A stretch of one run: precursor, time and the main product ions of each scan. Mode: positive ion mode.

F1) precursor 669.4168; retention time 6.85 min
669.4180, 100
641.0140, 4
603.8812, 6
540.4556, 4
527.7057, 5
527.5048, 5
493.2527, 6
445.9280, 5
440.4326, 6
408.2881, 5
401.2125, 4
376.9252, 5
341.2325, 5
315.2033, 6
275.9049, 5
274.9390, 4
189.0171, 6
174.9918, 5

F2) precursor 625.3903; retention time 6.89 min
625.3898, 3
623.0304, 33
622.0284, 100
558.0162, 5
541.0106, 4
540.0054, 14
478.9920, 3
477.9884, 6
475.9937, 3
455.9884, 4
415.9732, 3
413.9758, 3
393.9695, 6
351.9606, 3
331.9545, 4

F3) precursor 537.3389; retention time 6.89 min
537.3388, 100
498.2505, 2
465.2552, 2
361.7119, 2
337.9133, 4
330.8462, 2
264.0636, 2
263.1566, 3
243.1205, 3
226.8584, 2
217.1024, 2
214.9597, 2
204.0458, 2
165.0893, 3
161.0198, 2
143.0940, 2
127.0367, 4
108.0936, 3

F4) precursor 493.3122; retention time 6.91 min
493.3138, 100
407.0598, 3
398.0291, 3
360.9598, 2
353.1870, 2
342.8725, 3
320.1679, 2
243.1149, 4
225.1309, 3
199.0975, 2
162.9962, 3
155.0739, 3
139.0730, 2
137.0937, 2
129.0378, 2
128.0415, 2
109.0445, 3
95.0849, 3

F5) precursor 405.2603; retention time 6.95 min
405.2569, 100
391.1337, 11
385.3353, 14
362.8546, 12
355.0838, 11
349.9921, 11
341.2379, 24
301.1803, 12
252.9972, 12
252.0462, 11
210.9848, 11
201.9353, 11
201.1619, 13
184.8960, 11
161.1359, 15
155.0640, 12
151.0792, 12
117.9621, 11

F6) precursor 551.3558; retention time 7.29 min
551.3532, 100
469.7744, 5
465.2530, 7
419.1414, 5
393.0743, 4
350.7436, 5
313.2049, 5
307.0812, 8
295.1928, 5
288.1609, 5
287.1393, 5
232.8443, 5
222.0657, 4
158.9952, 4
157.0859, 5
127.0803, 6
119.0900, 4
107.9654, 4

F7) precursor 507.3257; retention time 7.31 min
507.3273, 100
467.3470, 5
457.1482, 7
438.3069, 5
390.0450, 5
381.1866, 8
374.9127, 5
370.9084, 5
357.1752, 6
353.7361, 6
323.2557, 5
260.0949, 6
200.1029, 6
171.0593, 16
155.0094, 5
142.0327, 6
107.0501, 6
105.0152, 5

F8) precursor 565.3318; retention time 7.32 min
565.3347, 100
563.4109, 10
563.3779, 13
562.4015, 8
544.1823, 9
521.3307, 8
507.3218, 21
491.1925, 11
460.2396, 9
363.2256, 8
359.2956, 9
352.9475, 8
213.0777, 8
167.0681, 9
136.9330, 9
132.9835, 8
96.9198, 9
89.0628, 11

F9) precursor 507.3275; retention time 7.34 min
507.3277, 100
504.3798, 8
451.2165, 9
449.2376, 10
430.9995, 11
372.7911, 11
360.8462, 8
358.1697, 8
317.1120, 13
288.9072, 9
268.0684, 11
259.1115, 10
189.0771, 8
171.0628, 11
167.1083, 7
165.0866, 8
135.0018, 10
80.9483, 10

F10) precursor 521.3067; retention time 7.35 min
521.3086, 100
514.8190, 10
507.3534, 8
479.1828, 11
439.8317, 9
371.7666, 10
260.8907, 9
244.9784, 8
215.1257, 10
210.1134, 9
207.8831, 8
184.0746, 13
157.9940, 9
155.0119, 8
135.1104, 9
131.0896, 8
126.9839, 10
104.1085, 9

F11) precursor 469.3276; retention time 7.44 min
469.3253, 100
361.1635, 11
357.3650, 10
353.1979, 11
327.2213, 10
323.3630, 12
299.0573, 10
295.3294, 13
250.9362, 10
245.8975, 12
204.1789, 13
194.9422, 11
181.1090, 18
173.1215, 10
152.9962, 11
123.1178, 10
119.0899, 17
111.0801, 12

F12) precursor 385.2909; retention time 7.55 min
385.2917, 100
371.2307, 10
365.3318, 9
345.1664, 9
343.2112, 16
339.1789, 10
325.3259, 16
324.3301, 15
299.2615, 10
271.2321, 10
230.8374, 9
209.9407, 10
186.9590, 9
177.0238, 9
141.0040, 14
137.9680, 10
123.1134, 9
97.0021, 12

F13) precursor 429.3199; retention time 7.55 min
429.3224, 100
380.8531, 8
356.0772, 8
353.9008, 9
336.1758, 8
311.2916, 14
295.1964, 8
245.9382, 8
229.0947, 8
187.1520, 9
173.0170, 8
172.0872, 8
165.0934, 10
157.0683, 8
142.0329, 8
135.0551, 7
131.0874, 10
82.9479, 14

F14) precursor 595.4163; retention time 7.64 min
523.2936, 8
463.5296, 9
450.7056, 11
432.9043, 9
408.9228, 8
397.2120, 8
351.9025, 8
346.0677, 8
322.1985, 8
309.2017, 100
299.3232, 10
284.0950, 8
280.9005, 8
242.9664, 8
193.0867, 12
172.0998, 11
151.0009, 8
106.0302, 11

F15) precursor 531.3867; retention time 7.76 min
531.3867, 100
492.2242, 6
433.8481, 6
410.1017, 7
381.1867, 6
377.0331, 6
369.2562, 7
330.0506, 7
265.1533, 8
254.9805, 7
223.0652, 6
208.0551, 6
184.8959, 6
172.0982, 7
164.9334, 6
138.9106, 7
101.0738, 7
88.0525, 7

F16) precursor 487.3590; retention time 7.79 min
487.3596, 100
439.2899, 8
405.7930, 9
333.9303, 7
330.9144, 8
327.8510, 8
310.8940, 9
300.1459, 8
249.0972, 8
216.9697, 8
213.9231, 11
188.0260, 8
178.9111, 9
151.0327, 11
138.1338, 8
137.0354, 9
99.0435, 9
90.9794, 9

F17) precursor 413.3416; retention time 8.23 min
316.1818, 54
260.1721, 71
259.1750, 98
247.1682, 63
241.2034, 55
237.0652, 52
215.1411, 60
201.0153, 65
189.1674, 54
175.1145, 77
149.0951, 100
148.1238, 64
135.1195, 61
135.0805, 52
121.0630, 77
118.9664, 55
93.0725, 69
89.0573, 57

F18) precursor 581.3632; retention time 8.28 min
581.3638, 100
455.2136, 6
359.1714, 5
297.8701, 6
295.1895, 6
286.8429, 5
286.8093, 5
234.0382, 5
187.0459, 5
186.9154, 5
184.9716, 5
184.8895, 5
183.0648, 5
176.9830, 5
175.9530, 6
164.9265, 5
162.9041, 12
129.9587, 6

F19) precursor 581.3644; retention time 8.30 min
581.3647, 100
579.3120, 13
464.3177, 14
463.8124, 14
463.3137, 13
441.3146, 15
401.3438, 12
384.8676, 12
384.1932, 12
327.7611, 13
323.2130, 12
251.9041, 12
211.8925, 12
209.1147, 11
182.9949, 11
162.9076, 16
96.9238, 13
90.9775, 13

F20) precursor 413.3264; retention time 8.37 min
413.3235, 100
357.2790, 9
295.1453, 10
282.0549, 10
198.1505, 9
189.1730, 9
171.0231, 9
164.0004, 10
161.1367, 9
159.1183, 9
152.9816, 10
135.1189, 16
123.1145, 23
116.9733, 8
109.0653, 9
107.0852, 8
93.0794, 10
80.9466, 9

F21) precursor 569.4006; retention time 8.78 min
569.4022, 100
552.4601, 8
517.6290, 8
489.8322, 7
429.1403, 7
415.7458, 8
385.7458, 7
342.7730, 8
327.8224, 7
310.1584, 9
299.9360, 10
222.1428, 10
220.1176, 8
187.1004, 7
186.8881, 8
171.9933, 10
157.9566, 7
144.9431, 8

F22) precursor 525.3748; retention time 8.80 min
525.3740, 100
523.5869, 5
360.3215, 5
288.1306, 4
259.0507, 4
252.8864, 4
245.1001, 4
243.0470, 4
241.0766, 4
233.0807, 4
215.0966, 5
211.1002, 4
205.9384, 4
163.0900, 4
161.0601, 4
155.9937, 5
98.9602, 4
98.9207, 4

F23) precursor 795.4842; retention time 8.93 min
795.4847, 100
632.7151, 10
590.2301, 10
538.5035, 10
460.3250, 10
401.1565, 10
348.7098, 13
333.8213, 10
329.9314, 13
318.8102, 10
316.9669, 10
293.9200, 11
284.8145, 23
238.9267, 12
224.0194, 10
200.0804, 13
194.0300, 14
129.0603, 12

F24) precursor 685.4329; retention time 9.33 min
685.4305, 100
644.2140, 8
643.2026, 8
641.1881, 10
521.3652, 13
480.3537, 9
382.7487, 10
353.0763, 8
340.0837, 8
301.1490, 9
293.0175, 8
235.2014, 8
224.0253, 8
219.0569, 8
217.9225, 8
190.8994, 8
148.0399, 9
113.0670, 10

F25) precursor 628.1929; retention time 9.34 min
430.0850, 15
373.0872, 15
371.0982, 22
359.0263, 36
357.0675, 24
356.0708, 37
355.0684, 100
341.0214, 22
300.0626, 23
299.0599, 71
297.0814, 26
285.0093, 70
282.0503, 13
281.0518, 37
267.0009, 26
225.0428, 31
224.0627, 18
223.0644, 37

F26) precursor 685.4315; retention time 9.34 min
685.4344, 100
683.6402, 3
554.3495, 5
495.2549, 3
483.3627, 5
447.0454, 3
380.8531, 4
371.2111, 4
369.0386, 3
338.9995, 3
301.7843, 4
295.9141, 4
279.0915, 3
275.8850, 3
227.1339, 3
225.0413, 3
184.8988, 3
177.0835, 3

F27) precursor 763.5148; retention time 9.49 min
633.0500, 7
621.5326, 8
588.5888, 8
539.7990, 10
519.2446, 7
463.0759, 12
450.8026, 8
420.7098, 7
371.1534, 7
369.7911, 7
243.9839, 7
188.9158, 8
153.0283, 9
145.0195, 8
103.0683, 7
102.0679, 7
101.0713, 100
98.0725, 8

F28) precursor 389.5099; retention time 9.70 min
387.2336, 12
371.3297, 9
346.1491, 10
324.9917, 11
316.1783, 9
297.1396, 9
269.9565, 12
247.9281, 9
237.1384, 9
237.0741, 13
227.2117, 11
223.8825, 9
214.0976, 9
202.1047, 14
156.1154, 10
149.0795, 9
149.0233, 100
90.9775, 8

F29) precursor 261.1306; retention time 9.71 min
261.1329, 100
218.1544, 13
202.1160, 11
192.8702, 11
192.1283, 14
187.1281, 14
176.1296, 14
171.0948, 13
165.0483, 15
164.0715, 14
160.0825, 15
150.0910, 11
145.0770, 10
142.1560, 11
130.0718, 19
113.0437, 11
109.0776, 20
105.0457, 11

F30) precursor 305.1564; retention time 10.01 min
305.1570, 100
303.1402, 16
285.2120, 9
263.1305, 7
248.0938, 8
245.2214, 7
204.1775, 8
203.1291, 10
201.8956, 10
190.1612, 7
187.0486, 8
183.0970, 7
178.0796, 8
160.0876, 7
152.1266, 7
124.0527, 9
105.0763, 8
80.0510, 9

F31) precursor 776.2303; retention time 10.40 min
430.0974, 18
429.0864, 12
373.0996, 12
372.1052, 9
371.1006, 30
361.0332, 13
359.0279, 28
357.0639, 24
356.0719, 25
355.0695, 100
341.0253, 13
301.0599, 12
299.0641, 34
297.0800, 16
285.0095, 52
281.0526, 12
225.0437, 9
223.0656, 33

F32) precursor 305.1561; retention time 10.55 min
305.1573, 100
303.1428, 8
263.1049, 7
260.2361, 8
251.9073, 10
242.0686, 7
220.1028, 8
220.0468, 7
201.0744, 9
201.0434, 7
197.1134, 7
188.1461, 7
187.1248, 7
170.0952, 7
133.1051, 11
113.0616, 13
97.1000, 8
94.9066, 7

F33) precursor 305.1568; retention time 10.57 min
305.1564, 100
303.1429, 13
260.1142, 9
245.1032, 7
242.1583, 11
218.1222, 7
190.8802, 10
183.0944, 11
177.1153, 13
163.1104, 10
145.0555, 9
145.0148, 9
135.1151, 9
135.0701, 9
126.0626, 9
122.0963, 9
115.9626, 10
80.9483, 12

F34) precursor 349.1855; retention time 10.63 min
349.1824, 100
347.1609, 16
303.1156, 9
292.1199, 8
289.1542, 10
265.0531, 10
264.1928, 9
242.0842, 8
235.8911, 9
219.0835, 10
191.0617, 14
189.0745, 10
178.0612, 9
153.0651, 10
151.9357, 9
147.1125, 9
135.0528, 12
92.0464, 8

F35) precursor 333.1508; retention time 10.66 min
333.1504, 100
331.2114, 37
320.1071, 10
316.2027, 10
314.2754, 11
304.1547, 11
286.1731, 13
285.1717, 11
244.1081, 10
222.1486, 10
218.1074, 10
195.0809, 9
173.0718, 9
130.9622, 9
125.0876, 17
124.0726, 11
117.1087, 10
109.1171, 14

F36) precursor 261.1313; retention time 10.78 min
261.1321, 100
259.1881, 10
259.1109, 14
233.8984, 10
233.1297, 11
218.0930, 9
215.0968, 12
177.9551, 12
173.0432, 10
164.1048, 9
149.0886, 10
148.0851, 14
132.0773, 10
126.9639, 11
126.0537, 10
119.0640, 10
117.0700, 12
117.0464, 11

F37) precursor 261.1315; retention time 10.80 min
261.1332, 100
259.1086, 13
243.1261, 12
228.8902, 11
221.1690, 15
203.0895, 11
189.1429, 12
174.8709, 12
160.0610, 21
148.0812, 11
133.0914, 10
124.0772, 13
123.0826, 11
109.0653, 13
108.0812, 18
107.0617, 15
105.0744, 15
91.0560, 12

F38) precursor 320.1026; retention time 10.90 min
291.1118, 11
277.1349, 12
275.1559, 12
261.1214, 10
254.1105, 36
253.1207, 17
252.1146, 100
214.0805, 10
213.1128, 10
194.0708, 12
190.1231, 12
184.0536, 14
177.1445, 17
176.1453, 49
165.0664, 10
150.1059, 12
132.9973, 10
117.9710, 12

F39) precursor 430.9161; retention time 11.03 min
429.3209, 4
376.1787, 4
311.2967, 5
284.0625, 5
268.0625, 7
252.0728, 5
228.1520, 4
226.9536, 47
199.0060, 5
170.9659, 4
164.9216, 5
161.0212, 6
159.9660, 8
158.9652, 100
130.0001, 4
90.9774, 58
90.9061, 4
80.9470, 5

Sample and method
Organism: Rattus norvegicus
MS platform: maXis
Method: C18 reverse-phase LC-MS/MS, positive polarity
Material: feces
Data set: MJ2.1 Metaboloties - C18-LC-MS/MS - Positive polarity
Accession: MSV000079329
